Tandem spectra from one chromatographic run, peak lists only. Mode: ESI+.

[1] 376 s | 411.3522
mz,intensity
130.0842,999
129.1004,462
411.3531,362
84.0811,340
147.1110,333
131.0874,88
95.0843,59
109.1009,55
247.2357,42
149.1300,41

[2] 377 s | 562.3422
mz,intensity
562.3426,999
560.3307,198
211.1303,149
188.0686,107
397.2647,82
479.2751,80
544.3351,74
497.2835,71
395.2536,51
516.2913,48
477.2683,48
148.0580,47
197.1115,47
130.1053,47
533.3199,47
140.0688,46
331.2329,44
515.3015,43
534.3419,41
251.1986,38
284.1243,38
137.0408,37

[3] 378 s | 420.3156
mz,intensity
110.0702,999
156.0741,461
420.3162,131
175.1467,121
111.0709,115
139.0482,83
121.0391,68
387.3315,66
201.1068,61
173.1282,60
215.1816,58
289.2101,57
341.2909,57
162.1347,57
384.1545,53
155.0830,51
275.1911,51
121.1019,50
93.0658,50
203.0416,50
157.0804,49
109.0998,49

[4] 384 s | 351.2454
mz,intensity
351.2433,999
349.3173,263
331.2997,105
131.0031,48
254.8735,45
235.1398,44
110.0874,42
177.0052,41
98.9735,38
232.0804,38
205.2066,38
117.0542,37
181.1029,36
134.0915,34
305.2898,34
335.2579,33
137.0950,32
167.0836,32
175.0728,32
178.0990,32
121.0789,32
155.1065,32

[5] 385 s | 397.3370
mz,intensity
379.3257,999
349.3153,627
380.3304,168
350.3200,124
333.3217,86
296.2926,85
361.3164,56
381.3265,52
319.3049,48

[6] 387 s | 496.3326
mz,intensity
184.0706,999
211.0950,176
185.0758,91
212.0992,57
313.2704,46
197.1149,45

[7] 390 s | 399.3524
mz,intensity
296.2909,999
297.2932,115

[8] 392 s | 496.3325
mz,intensity
184.0708,999
104.1062,162
496.3310,113
313.2692,47
185.0747,44
124.9994,43

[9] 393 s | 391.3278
mz,intensity
331.3055,999
391.3267,779
373.3155,725
332.3098,179
374.3207,129
389.2436,77
375.3136,42
345.3243,41

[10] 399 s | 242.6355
mz,intensity
183.1007,999
197.1168,624
182.0899,212
146.0580,202
198.1226,169
196.1121,98
177.0746,90
166.0733,73
218.8673,68
136.0845,63
161.0538,52
171.0997,52
131.9967,48
188.0667,46
105.0707,44
194.0852,44
154.0687,43
131.0716,42
153.0679,42
180.0866,42
185.1197,41
225.1114,41

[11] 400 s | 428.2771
mz,intensity
364.2792,999
166.0507,268
149.0255,222
365.2824,220
318.2736,164
167.0547,44

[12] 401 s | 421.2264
mz,intensity
421.2271,999
321.1385,779
146.9807,464
221.0520,336
322.1435,190
203.0398,190
166.0865,101
203.1679,93
120.9645,91
159.1147,89
418.3337,89
139.0517,67
231.2094,67
93.0676,65
169.1033,64
312.2596,64
197.1293,62
223.0092,59
371.2525,59
239.9946,58
142.0830,58
296.2917,57

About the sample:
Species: Mus musculus
Instrument: impact
Study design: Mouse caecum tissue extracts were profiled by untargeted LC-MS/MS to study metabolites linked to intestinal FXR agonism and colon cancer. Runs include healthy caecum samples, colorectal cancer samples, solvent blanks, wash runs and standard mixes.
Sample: method: C18 RP-UHPLC, Bruker Maxis Impact, positive ESI; health: healthy; material: caecum tissue; extract: methanol-water (1:1)
Data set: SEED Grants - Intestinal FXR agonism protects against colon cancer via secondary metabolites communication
